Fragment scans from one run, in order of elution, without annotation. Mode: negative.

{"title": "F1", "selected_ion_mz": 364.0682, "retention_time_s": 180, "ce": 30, "mz_values": [117.0008,89.0093,177.0186,74.9900,328.2246,284.2438,119.0312,328.2379,211.1439], "intensity_values": [100,87,77,77,70,26,25,14,11]}

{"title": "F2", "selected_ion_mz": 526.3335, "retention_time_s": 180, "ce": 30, "mz_values": [474.3412,255.2310,476.3457,218.1035,329.2535,429.2906,474.3984,236.1118,267.1559,466.3065,244.1318,256.2372,474.3764,257.2322], "intensity_values": [100,84,24,15,10,9,6,4,4,4,3,2,2,1]}

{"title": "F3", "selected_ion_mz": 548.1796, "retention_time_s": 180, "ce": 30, "mz_values": [512.2101,510.2127,279.2293,277.2133,474.3383,487.1341,512.2741,498.3367,496.3101,482.1858,331.2552,154.9004,255.2326,218.1000,510.2440,156.8935,276.2065,236.1042,512.2340,496.3445,213.9324,451.2686,215.9337,474.3755,271.9481,271.9643,59.0136], "intensity_values": [100,98,41,32,29,28,24,19,15,15,11,11,10,9,9,6,4,4,3,3,3,3,2,2,1,1,1]}

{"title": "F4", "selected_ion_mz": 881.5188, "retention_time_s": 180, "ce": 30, "mz_values": [881.5177,878.6816,520.2516,553.2733], "intensity_values": [100,4,3,1]}

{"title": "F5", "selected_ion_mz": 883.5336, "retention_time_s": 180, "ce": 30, "mz_values": [883.5355,881.5330,881.4943], "intensity_values": [100,2,2]}

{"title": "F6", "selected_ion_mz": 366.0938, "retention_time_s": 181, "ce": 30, "mz_values": [328.2267,123.0321,204.9815,267.0650,42.0002,207.0511,205.9873,130.0863,116.0705], "intensity_values": [100,68,61,50,32,26,18,14,7]}

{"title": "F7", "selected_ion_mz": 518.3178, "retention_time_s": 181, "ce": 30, "mz_values": [466.3283,468.3328,195.9742,249.1812,248.9771,436.2798,413.9708,377.2518], "intensity_values": [100,8,2,2,2,2,2,2]}

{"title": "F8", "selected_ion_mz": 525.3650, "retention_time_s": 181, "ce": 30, "mz_values": [475.3426,256.2344,465.3194,255.2306,218.1035,466.3315,219.1087,278.1620,465.2970,429.2953,255.2494,214.0473,237.1116,284.2426,236.1129,73.0294,318.1585,140.9177], "intensity_values": [100,60,28,20,10,8,8,7,5,5,5,4,4,3,3,3,2,1]}

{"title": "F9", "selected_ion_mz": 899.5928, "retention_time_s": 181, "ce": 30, "mz_values": [462.2927,436.2851,899.5982,462.3342,460.8282,196.0352,436.3153,434.9106,434.2700], "intensity_values": [100,48,14,4,3,2,2,2,2]}

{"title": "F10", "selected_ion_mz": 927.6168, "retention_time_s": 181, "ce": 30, "mz_values": [462.2958,464.3104,436.2818,463.2942,437.2829], "intensity_values": [100,88,7,1,1]}

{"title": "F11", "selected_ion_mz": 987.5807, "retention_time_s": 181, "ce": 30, "mz_values": [987.5787,951.6116,464.3133,436.2736,949.5990,463.3054,926.5096,951.7300,951.5410,462.2877,890.5733,949.5373,522.2540], "intensity_values": [100,59,57,7,5,2,2,1,1,1,1,1,1]}

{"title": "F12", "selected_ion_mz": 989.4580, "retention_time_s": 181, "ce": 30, "mz_values": [953.4801,951.6076,953.6257,465.3182,464.3194,466.3185,953.5734,953.6685,953.7104,437.2785,987.5790,951.5426,494.2379,950.4932], "intensity_values": [100,44,25,15,12,10,7,6,6,5,4,3,2,2]}

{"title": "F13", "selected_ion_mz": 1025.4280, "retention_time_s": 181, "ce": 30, "mz_values": [989.4615,953.4921,530.2006,989.5206,987.5173,464.3026,989.5976,464.3257,989.6837], "intensity_values": [100,12,8,5,4,3,2,1,1]}

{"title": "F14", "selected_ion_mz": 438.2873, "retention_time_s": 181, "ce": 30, "mz_values": [438.2893,436.2864,196.0353,140.0123,377.2373,78.9593,197.0385,239.2368,198.0435,241.2442,240.2432,375.2311,80.9640,142.0136,376.2339,153.0002,375.2613], "intensity_values": [100,22,7,6,5,4,4,3,3,2,2,2,1,1,1,1,1]}

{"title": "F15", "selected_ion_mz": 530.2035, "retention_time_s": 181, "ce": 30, "mz_values": [255.2330,494.2298,480.3122,464.3145,197.9584,224.0669,138.9201,242.0802,267.2701,333.2687], "intensity_values": [100,100,75,16,5,2,2,1,1,1]}

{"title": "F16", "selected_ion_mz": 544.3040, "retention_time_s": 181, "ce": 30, "mz_values": [494.3609,275.2020,494.3104,492.3391,508.2434,494.2341,218.1038,236.1124,269.2489,480.3104,231.2127,267.2401,405.2806,494.5586,494.4338], "intensity_values": [100,68,9,6,6,5,3,2,2,2,1,1,1,1,1]}

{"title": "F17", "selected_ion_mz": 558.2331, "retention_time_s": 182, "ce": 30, "mz_values": [508.3419,283.2646,522.2599,520.2445,224.0682], "intensity_values": [100,39,24,2,2]}

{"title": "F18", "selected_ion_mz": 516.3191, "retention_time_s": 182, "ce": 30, "mz_values": [466.3302,377.2423,464.8611,464.3037], "intensity_values": [100,2,2,2]}

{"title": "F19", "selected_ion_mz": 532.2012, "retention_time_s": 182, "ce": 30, "mz_values": [496.2274,494.2303,255.2322,480.3072,199.9549,482.3168,197.9556,140.9187,256.2316,138.9189,224.0676], "intensity_values": [100,56,44,32,3,3,3,2,2,2,1]}

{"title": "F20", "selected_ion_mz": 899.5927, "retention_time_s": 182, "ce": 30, "mz_values": [462.2951,436.2820,536.3874,536.3623,436.3274], "intensity_values": [100,83,7,3,1]}

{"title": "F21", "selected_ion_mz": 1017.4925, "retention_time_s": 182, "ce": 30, "mz_values": [1017.4957,981.5181,979.5081,494.2411,979.4802], "intensity_values": [100,27,3,2,1]}

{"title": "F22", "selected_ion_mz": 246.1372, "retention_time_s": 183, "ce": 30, "mz_values": [57.9753], "intensity_values": [100]}

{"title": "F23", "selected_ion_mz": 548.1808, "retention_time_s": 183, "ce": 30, "mz_values": [474.3452,512.2055,255.2321,510.2081,218.1016,548.1767,487.1359,213.9333,269.9584,271.9626,236.1127,215.9326,154.8948,59.0147,496.3732,510.2603,156.8940,429.2784,129.0228], "intensity_values": [100,53,50,39,13,7,7,3,3,3,3,3,2,2,2,2,2,1,1]}

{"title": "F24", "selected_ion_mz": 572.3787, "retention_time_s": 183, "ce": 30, "mz_values": [522.3918,522.3586,536.2233,512.2008,508.3427,297.2869,520.3792,520.7293,512.2294,215.9334,522.4563,522.4382,510.3414,154.8964,433.3002,213.9339], "intensity_values": [100,18,11,9,7,5,4,2,2,2,1,1,1,1,1,1]}

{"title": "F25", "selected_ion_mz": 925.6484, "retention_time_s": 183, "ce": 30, "mz_values": [436.2818,925.6394,462.2998,437.2928,436.4490,239.2339], "intensity_values": [100,15,11,2,2,1]}

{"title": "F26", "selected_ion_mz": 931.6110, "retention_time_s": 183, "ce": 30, "mz_values": [436.2803,895.5521,931.6006,538.2124,834.4993,928.6284,436.3552,494.2791], "intensity_values": [100,62,6,3,2,1,1,1]}

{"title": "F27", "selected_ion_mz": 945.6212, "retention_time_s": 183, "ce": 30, "mz_values": [436.2823,945.6303,909.5624,450.3009,931.4380,927.5447,480.3071,464.3313,450.2786], "intensity_values": [100,13,8,3,2,2,2,1,1]}

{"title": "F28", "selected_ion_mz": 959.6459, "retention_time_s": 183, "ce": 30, "mz_values": [436.2832,959.6506,923.5638,464.3081], "intensity_values": [100,27,2,1]}

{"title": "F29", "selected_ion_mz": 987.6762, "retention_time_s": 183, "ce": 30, "mz_values": [436.2835,987.6829,464.3185,959.6371,463.2948,959.7037,463.3235,959.6680,959.4602], "intensity_values": [100,75,66,11,8,6,5,3,2]}

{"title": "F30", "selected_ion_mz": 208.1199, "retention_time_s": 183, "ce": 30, "mz_values": [52.0235], "intensity_values": [100]}

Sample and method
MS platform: ABI Sciex 6600 TripleTOF
Preparation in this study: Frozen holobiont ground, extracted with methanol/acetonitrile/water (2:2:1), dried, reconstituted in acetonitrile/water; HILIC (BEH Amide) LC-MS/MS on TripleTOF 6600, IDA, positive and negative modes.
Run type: pooled QC
Method: HILIC, negative mode
Sample: sample source: holobiont; chromatography: HILIC; ACQUITY UPLC BEH Amide (100 x 2.1mm,1.7um); material: Holobiont
Title: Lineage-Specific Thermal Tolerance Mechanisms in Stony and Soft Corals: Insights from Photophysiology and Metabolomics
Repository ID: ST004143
